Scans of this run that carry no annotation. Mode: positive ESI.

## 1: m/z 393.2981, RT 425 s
peak_mz: [393.297, 372.883, 363.808, 360.003, 355.931, 336.986, 335.142, 331.204, 326.864, 324.007, 322.944, 309.924, 307.113, 305.836, 304.990, 293.947, 293.078, 283.885, 270.975, 265.011, 261.024, 250.015, 242.771, 229.039, 226.906, 217.171, 215.138, 215.080, 202.907, 192.967, 175.027, 149.024, 140.043, 123.083, 115.077, 105.955]
ab: [999, 55, 57, 51, 43, 43, 45, 51, 46, 45, 71, 55, 63, 45, 43, 69, 57, 49, 49, 46, 52, 43, 60, 57, 59, 54, 66, 46, 62, 46, 62, 105, 88, 62, 57, 51]

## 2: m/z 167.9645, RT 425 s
peak_mz: [167.968, 162.005, 157.965, 154.073, 151.122, 151.093, 151.076, 147.069, 143.998, 143.971, 139.005, 131.003, 127.979, 127.077, 126.939, 125.988, 125.965, 124.995, 113.964, 112.988, 109.063, 107.931, 106.968, 105.957, 102.969, 99.044, 97.065, 84.961]
ab: [135, 63, 116, 151, 85, 94, 116, 151, 437, 151, 82, 223, 69, 116, 63, 635, 116, 129, 166, 104, 104, 101, 119, 57, 97, 116, 94, 999]

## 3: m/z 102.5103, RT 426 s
peak_mz: [100.006, 97.030, 90.020, 88.024, 79.020]
ab: [39, 372, 41, 999, 322]

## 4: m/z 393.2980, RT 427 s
peak_mz: [393.298, 391.244, 391.144, 373.193, 365.740, 347.168, 335.104, 331.147, 299.968, 291.827, 285.951, 282.168, 280.954, 279.157, 277.063, 274.897, 259.029, 255.207, 249.042, 244.933, 237.111, 235.015, 223.048, 201.008, 194.964, 184.967, 181.117, 177.032, 175.999, 155.104, 154.970, 153.086, 146.038, 135.008, 130.998, 80.949]
ab: [999, 42, 54, 46, 57, 58, 55, 52, 79, 41, 46, 58, 44, 66, 49, 52, 50, 47, 49, 46, 50, 49, 88, 39, 42, 66, 50, 50, 57, 52, 58, 65, 69, 44, 46, 58]

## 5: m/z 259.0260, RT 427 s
peak_mz: [257.244, 235.024, 233.096, 225.222, 224.046, 223.049, 218.997, 214.048, 211.009, 202.995, 200.202, 199.078, 197.897, 196.925, 186.979, 186.030, 184.993, 183.144, 181.088, 169.012, 168.973, 167.983, 167.950, 166.980, 166.956, 162.141, 150.014, 149.011, 140.918, 136.932, 135.035, 131.004, 111.081, 111.057, 90.951, 89.062]
ab: [163, 107, 126, 75, 141, 999, 107, 135, 97, 157, 82, 113, 79, 82, 82, 132, 531, 126, 122, 135, 192, 113, 135, 509, 160, 113, 116, 474, 91, 138, 104, 716, 254, 101, 107, 94]

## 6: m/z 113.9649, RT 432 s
peak_mz: [113.964, 111.015, 108.958, 107.117, 103.957, 103.013, 102.956, 98.009, 92.001, 91.886, 91.002, 90.949, 86.994, 84.017, 83.061, 82.054, 81.997, 75.011]
ab: [999, 87, 57, 73, 68, 101, 64, 89, 180, 32, 341, 180, 69, 82, 92, 57, 135, 64]

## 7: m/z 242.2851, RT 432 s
peak_mz: [242.285, 239.077, 238.915, 224.009, 221.858, 221.002, 216.847, 211.091, 206.039, 201.077, 201.044, 193.037, 191.990, 191.188, 187.107, 181.952, 178.972, 163.982, 161.973, 160.971, 149.134, 147.117, 146.972, 123.112, 112.992, 112.053, 111.042, 103.042, 98.985]
ab: [999, 64, 69, 80, 46, 95, 36, 82, 80, 98, 92, 82, 28, 36, 54, 134, 131, 121, 69, 67, 231, 118, 31, 126, 95, 90, 92, 136, 80]

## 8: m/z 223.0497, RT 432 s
peak_mz: [205.039, 200.967, 200.143, 200.105, 198.954, 195.947, 186.950, 182.953, 181.955, 181.000, 179.114, 179.062, 178.966, 177.052, 174.993, 169.035, 164.986, 163.899, 160.989, 160.975, 160.932, 159.970, 152.116, 151.987, 151.949, 149.014, 147.115, 141.961, 139.931, 137.962, 134.929, 109.101, 105.035, 98.982, 97.969, 77.037]
ab: [170, 147, 184, 203, 175, 157, 152, 999, 198, 170, 230, 175, 198, 147, 193, 161, 175, 157, 170, 198, 166, 244, 198, 189, 175, 285, 138, 571, 189, 189, 134, 198, 170, 170, 143, 198]

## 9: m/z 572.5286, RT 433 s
peak_mz: [570.250, 565.951, 534.882, 526.699, 526.502, 518.077, 510.164, 498.758, 491.099, 487.102, 477.947, 460.954, 441.221, 418.042, 375.257, 370.856, 338.925, 338.871, 335.180, 306.943, 290.885, 281.885, 243.932, 223.934, 203.985, 189.028, 187.998, 183.195, 181.995, 157.003, 155.075, 149.022, 115.960, 112.989, 100.915, 95.049]
ab: [135, 150, 157, 117, 999, 124, 132, 146, 146, 124, 117, 113, 139, 157, 117, 113, 135, 172, 121, 150, 172, 161, 121, 121, 172, 117, 161, 110, 132, 135, 139, 146, 241, 209, 150, 146]

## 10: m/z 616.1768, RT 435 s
peak_mz: [616.177, 614.172, 559.160, 558.170, 557.159, 555.163, 499.156, 498.144, 497.139, 481.138, 469.992, 444.848, 415.964, 393.967, 354.928, 351.961, 349.962, 332.933, 331.946, 291.940, 290.008, 289.942, 270.941, 269.937, 261.925, 253.090, 247.930, 245.937, 244.785, 227.930, 226.915, 221.141, 216.928, 170.972, 167.011, 145.937]
ab: [999, 61, 103, 212, 194, 74, 178, 462, 66, 68, 73, 55, 56, 84, 57, 103, 72, 56, 95, 61, 73, 86, 54, 191, 54, 79, 74, 163, 56, 86, 56, 52, 63, 67, 62, 52]

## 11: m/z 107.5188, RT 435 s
peak_mz: [105.034, 98.946, 96.011, 95.013, 93.022, 86.008, 85.006, 84.016, 83.984, 77.998, 77.000]
ab: [86, 118, 240, 109, 999, 551, 131, 688, 154, 96, 51]

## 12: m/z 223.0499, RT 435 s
peak_mz: [223.046, 212.949, 210.021, 209.014, 207.176, 207.060, 204.988, 202.078, 201.864, 200.969, 200.090, 186.037, 183.963, 182.953, 169.960, 167.018, 164.982, 164.111, 163.042, 159.972, 155.970, 149.908, 149.010, 146.976, 141.996, 138.976, 132.004, 131.001, 123.080, 121.915, 120.993, 120.918, 115.967, 113.043, 98.987, 97.969]
ab: [83, 126, 122, 96, 79, 132, 119, 155, 96, 175, 83, 142, 122, 999, 93, 93, 284, 159, 99, 347, 103, 109, 96, 83, 112, 112, 106, 850, 159, 106, 106, 122, 205, 116, 73, 192]

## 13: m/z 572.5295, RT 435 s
peak_mz: [570.356, 569.086, 527.502, 526.996, 526.501, 501.710, 498.238, 487.106, 485.070, 460.016, 455.916, 453.913, 439.910, 433.353, 410.015, 409.029, 381.893, 363.143, 353.952, 350.831, 328.318, 321.925, 320.942, 320.873, 295.943, 288.855, 276.994, 273.123, 270.883, 261.110, 258.874, 246.968, 188.831, 149.012, 131.002, 113.983]
ab: [168, 153, 142, 153, 999, 122, 142, 130, 122, 122, 126, 165, 176, 207, 149, 138, 126, 161, 126, 119, 142, 145, 119, 145, 126, 142, 130, 130, 149, 176, 157, 138, 126, 180, 191, 122]

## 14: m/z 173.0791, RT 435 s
peak_mz: [173.078, 170.052, 169.944, 167.959, 164.976, 163.011, 158.933, 156.057, 155.971, 153.958, 153.049, 151.944, 150.013, 149.941, 148.949, 143.991, 136.044, 133.926, 132.004, 131.984, 131.933, 123.029, 120.086, 115.036, 95.090, 92.951, 84.962, 80.951]
ab: [999, 50, 130, 122, 153, 142, 153, 142, 207, 130, 195, 256, 199, 750, 103, 107, 207, 356, 80, 161, 953, 153, 142, 161, 142, 130, 130, 107]

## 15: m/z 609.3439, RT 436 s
peak_mz: [609.342, 595.579, 556.145, 525.103, 468.476, 457.872, 457.108, 450.109, 436.784, 422.858, 401.942, 393.304, 384.889, 353.194, 351.078, 336.207, 329.166, 320.243, 308.128, 295.931, 280.854, 279.871, 271.116, 258.943, 236.045, 232.962, 224.942, 206.858, 177.116, 136.081, 133.083, 131.073, 131.004, 124.083, 115.956, 102.068]
ab: [999, 64, 64, 68, 72, 86, 66, 72, 68, 82, 76, 92, 64, 64, 90, 76, 72, 64, 74, 62, 117, 92, 72, 80, 72, 68, 80, 64, 76, 78, 64, 60, 68, 80, 76, 97]

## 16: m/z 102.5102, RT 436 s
peak_mz: [100.009, 97.029, 91.028, 88.025, 80.023, 79.019]
ab: [50, 388, 41, 999, 48, 625]

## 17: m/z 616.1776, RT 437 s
peak_mz: [616.176, 614.191, 559.173, 558.166, 557.160, 555.170, 543.126, 542.124, 526.504, 500.155, 499.146, 498.149, 497.139, 496.141, 483.121, 475.990, 470.116, 455.983, 413.976, 351.962, 331.956, 287.942, 269.938, 267.941, 263.945, 259.844, 248.914, 247.931, 244.929, 242.930, 228.911, 227.926, 225.937, 223.935, 212.917, 167.942]
ab: [999, 34, 38, 134, 337, 29, 30, 26, 23, 26, 53, 341, 111, 23, 79, 29, 33, 37, 24, 33, 28, 23, 30, 34, 32, 25, 39, 37, 26, 24, 31, 34, 24, 27, 34, 26]

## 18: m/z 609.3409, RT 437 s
peak_mz: [609.340, 606.210, 566.078, 555.964, 555.143, 544.890, 544.006, 525.945, 520.965, 507.117, 503.894, 494.870, 484.899, 480.781, 473.807, 452.971, 449.034, 434.870, 412.933, 403.887, 402.395, 394.974, 390.859, 389.966, 386.900, 384.042, 335.182, 318.943, 294.951, 254.903, 239.012, 229.921, 212.144, 195.103, 141.019, 139.008]
ab: [999, 44, 43, 98, 51, 47, 50, 51, 44, 48, 43, 48, 43, 44, 60, 43, 60, 43, 66, 44, 47, 69, 63, 43, 54, 59, 46, 44, 53, 68, 59, 112, 48, 50, 65, 51]

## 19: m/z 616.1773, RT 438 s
peak_mz: [616.181, 614.171, 559.167, 558.163, 558.096, 557.162, 555.159, 539.992, 499.151, 498.149, 497.143, 483.122, 482.124, 475.993, 471.116, 442.886, 421.708, 413.979, 331.951, 329.948, 290.924, 274.936, 272.928, 269.933, 267.942, 248.914, 247.929, 246.929, 244.925, 243.939, 232.925, 229.927, 228.917, 227.932, 203.971, 125.990]
ab: [999, 77, 31, 123, 23, 318, 24, 19, 47, 300, 91, 57, 19, 19, 19, 21, 20, 24, 26, 24, 26, 29, 22, 25, 78, 26, 28, 25, 45, 28, 21, 21, 36, 30, 19, 50]

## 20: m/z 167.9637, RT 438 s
peak_mz: [162.005, 156.066, 151.042, 151.007, 149.946, 149.011, 143.999, 131.002, 128.984, 125.988, 123.077, 123.023, 114.015, 113.965, 111.861, 96.938, 84.960]
ab: [35, 280, 101, 91, 75, 129, 242, 264, 166, 101, 116, 104, 138, 129, 82, 85, 999]

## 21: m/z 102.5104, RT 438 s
peak_mz: [97.030, 91.003, 88.024, 79.020]
ab: [552, 79, 999, 559]

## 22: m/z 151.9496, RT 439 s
peak_mz: [151.947, 146.029, 135.105, 121.032, 117.042, 116.002, 110.038, 109.959, 108.962, 107.960, 107.932, 99.047, 95.072, 84.960]
ab: [270, 54, 175, 175, 191, 96, 162, 71, 83, 999, 241, 133, 117, 104]

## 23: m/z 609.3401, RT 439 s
peak_mz: [609.338, 607.311, 591.360, 562.517, 555.167, 553.171, 531.663, 516.070, 496.917, 481.127, 469.199, 465.030, 462.966, 457.124, 440.655, 426.857, 425.067, 394.294, 391.212, 371.096, 368.863, 356.785, 351.153, 347.852, 328.205, 326.933, 255.030, 241.066, 221.084, 214.907, 209.879, 201.981, 178.131, 147.888, 124.091, 103.132]
ab: [999, 12, 15, 20, 14, 13, 15, 13, 22, 21, 17, 13, 14, 17, 12, 13, 13, 14, 16, 14, 14, 17, 14, 12, 12, 12, 12, 14, 14, 12, 12, 15, 27, 12, 13, 14]

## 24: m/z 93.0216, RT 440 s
peak_mz: [91.004, 90.022, 82.064, 80.932]
ab: [999, 212, 126, 150]

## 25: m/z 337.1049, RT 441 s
peak_mz: [337.109, 335.191, 335.102, 333.157, 325.088, 318.035, 316.873, 313.040, 310.892, 309.918, 307.946, 301.262, 299.059, 292.923, 277.146, 270.974, 250.938, 248.940, 245.022, 233.081, 222.995, 221.087, 221.009, 212.198, 207.104, 201.854, 201.046, 195.021, 190.991, 170.051, 167.144, 157.017, 155.010, 151.010, 142.930, 84.960]
ab: [999, 188, 120, 148, 112, 176, 120, 124, 184, 156, 136, 200, 108, 188, 144, 156, 128, 120, 148, 176, 164, 144, 120, 196, 176, 148, 164, 132, 192, 148, 148, 136, 184, 220, 144, 116]

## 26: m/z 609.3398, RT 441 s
peak_mz: [609.340, 607.374, 607.321, 597.500, 521.081, 508.915, 497.142, 458.866, 446.822, 345.157, 322.164, 312.985, 295.225, 291.056, 223.941, 207.099, 164.075, 134.088]
ab: [999, 5, 20, 7, 5, 5, 5, 6, 6, 5, 6, 5, 6, 6, 6, 5, 6, 6]

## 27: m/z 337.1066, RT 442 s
peak_mz: [337.103, 335.212, 331.216, 327.155, 319.153, 317.115, 314.141, 302.064, 289.929, 280.974, 277.173, 272.122, 271.864, 269.053, 265.000, 254.795, 253.006, 251.804, 248.918, 248.884, 247.053, 208.174, 198.988, 186.915, 181.082, 175.904, 171.143, 166.988, 151.044, 149.017, 141.163, 130.999, 123.124, 119.088, 113.065, 87.057]
ab: [999, 140, 98, 112, 131, 114, 84, 103, 95, 81, 95, 120, 112, 100, 89, 81, 73, 70, 112, 75, 170, 145, 70, 84, 246, 106, 100, 148, 112, 120, 89, 100, 159, 106, 123, 78]

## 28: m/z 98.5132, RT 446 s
peak_mz: [97.009, 96.010, 95.012, 90.948, 87.005, 83.000, 78.000]
ab: [82, 973, 97, 103, 999, 105, 218]

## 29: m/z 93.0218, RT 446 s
peak_mz: [91.003, 81.016]
ab: [999, 310]

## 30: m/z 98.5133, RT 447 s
peak_mz: [97.009, 96.010, 88.005, 87.004, 82.997, 79.003, 78.000]
ab: [199, 999, 66, 902, 195, 190, 225]

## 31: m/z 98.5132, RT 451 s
peak_mz: [97.008, 96.010, 90.008, 88.006, 87.006, 78.000]
ab: [185, 801, 39, 158, 999, 279]

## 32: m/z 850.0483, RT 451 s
peak_mz: [850.048, 809.999, 809.005, 808.001, 746.960, 713.718, 711.020, 685.432, 675.979, 663.991, 655.963, 598.959, 563.979, 559.368, 541.928, 485.023, 458.506, 437.193, 423.086, 409.007, 405.983, 386.204, 350.953, 348.853, 340.936, 329.158, 328.964, 299.929, 287.975, 239.094, 236.963, 175.988, 171.999, 155.981, 151.015, 119.090]
ab: [269, 78, 168, 999, 67, 57, 57, 66, 103, 60, 83, 64, 57, 78, 57, 62, 57, 236, 64, 64, 64, 62, 66, 129, 62, 57, 71, 129, 78, 78, 113, 117, 57, 110, 76, 57]

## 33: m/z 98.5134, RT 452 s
peak_mz: [96.011, 90.949, 87.006, 86.008, 78.003]
ab: [367, 104, 999, 158, 161]

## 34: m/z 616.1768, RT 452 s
peak_mz: [616.175, 614.174, 572.147, 558.168, 557.159, 540.000, 530.617, 526.147, 498.150, 483.119, 477.986, 476.016, 470.120, 439.399, 429.925, 393.971, 381.057, 351.960, 333.948, 331.953, 270.246, 269.931, 254.921, 250.914, 245.938, 243.942, 233.009, 232.924, 229.921, 228.916, 227.930, 212.919, 208.965, 208.922, 184.970, 184.924]
ab: [999, 827, 278, 494, 600, 399, 282, 272, 328, 237, 298, 383, 323, 232, 262, 343, 343, 262, 278, 383, 237, 313, 318, 298, 519, 444, 262, 288, 282, 242, 535, 454, 303, 303, 252, 282]

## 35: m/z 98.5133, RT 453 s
peak_mz: [96.010, 87.006]
ab: [404, 999]

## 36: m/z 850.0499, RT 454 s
peak_mz: [809.996, 808.998, 807.998, 807.909, 704.867, 668.864, 656.970, 655.977, 636.325, 612.378, 565.928, 506.921, 437.188, 431.956, 430.968, 415.932, 371.987, 359.945, 358.935, 330.925, 324.119, 306.046, 299.926, 294.983, 267.013, 266.919, 266.828, 248.916, 247.003, 245.939, 234.972, 228.906, 185.951, 175.988, 169.066, 113.003]
ab: [49, 192, 999, 33, 43, 33, 34, 39, 54, 40, 36, 40, 53, 44, 33, 40, 33, 53, 42, 45, 36, 33, 56, 54, 43, 42, 33, 72, 42, 61, 57, 39, 40, 35, 43, 32]

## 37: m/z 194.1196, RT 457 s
peak_mz: [194.119, 181.069, 178.969, 177.032, 171.965, 170.963, 169.960, 167.029, 164.986, 161.061, 158.066, 154.933, 153.947, 153.055, 152.966, 152.932, 151.946, 149.960, 148.987, 140.953, 138.067, 135.044, 131.002, 127.975, 123.083, 114.971, 110.073, 109.957, 107.959, 102.952, 99.988, 98.976, 84.962]
ab: [999, 120, 146, 101, 191, 251, 468, 116, 172, 109, 138, 135, 127, 183, 120, 266, 94, 109, 202, 120, 565, 266, 468, 138, 101, 120, 105, 333, 542, 172, 135, 82, 135]

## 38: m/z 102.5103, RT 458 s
peak_mz: [100.035, 97.029, 92.001, 91.003, 88.024, 79.020]
ab: [34, 489, 94, 70, 999, 480]

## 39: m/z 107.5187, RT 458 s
peak_mz: [105.031, 99.008, 98.949, 96.011, 95.016, 93.021, 90.903, 87.006, 86.008, 84.017, 82.983, 80.939, 77.998, 75.010]
ab: [125, 125, 92, 96, 177, 999, 118, 700, 129, 265, 111, 52, 114, 140]

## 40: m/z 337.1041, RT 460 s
peak_mz: [337.106, 330.089, 314.846, 296.848, 294.991, 294.889, 289.944, 287.127, 283.056, 283.032, 283.009, 281.108, 281.016, 280.988, 275.055, 266.869, 263.967, 246.906, 245.103, 237.147, 223.042, 221.123, 217.036, 206.990, 205.199, 203.020, 165.046, 153.016, 151.011, 149.014, 146.975, 137.060, 131.002, 125.073, 123.084, 123.043]
ab: [999, 109, 124, 101, 143, 150, 135, 98, 139, 146, 139, 128, 120, 105, 101, 124, 135, 131, 135, 120, 124, 101, 139, 131, 135, 150, 116, 180, 270, 98, 94, 184, 94, 120, 120, 158]

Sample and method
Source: Mus musculus
Instrument: maXis 4G
Preparation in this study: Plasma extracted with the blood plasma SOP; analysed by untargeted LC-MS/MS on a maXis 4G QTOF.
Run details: group: germ-free mouse
Data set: Nobel twin study blood plasma
Keywords: blood, serum, twins, NAFLD, Cirrhosis
Repository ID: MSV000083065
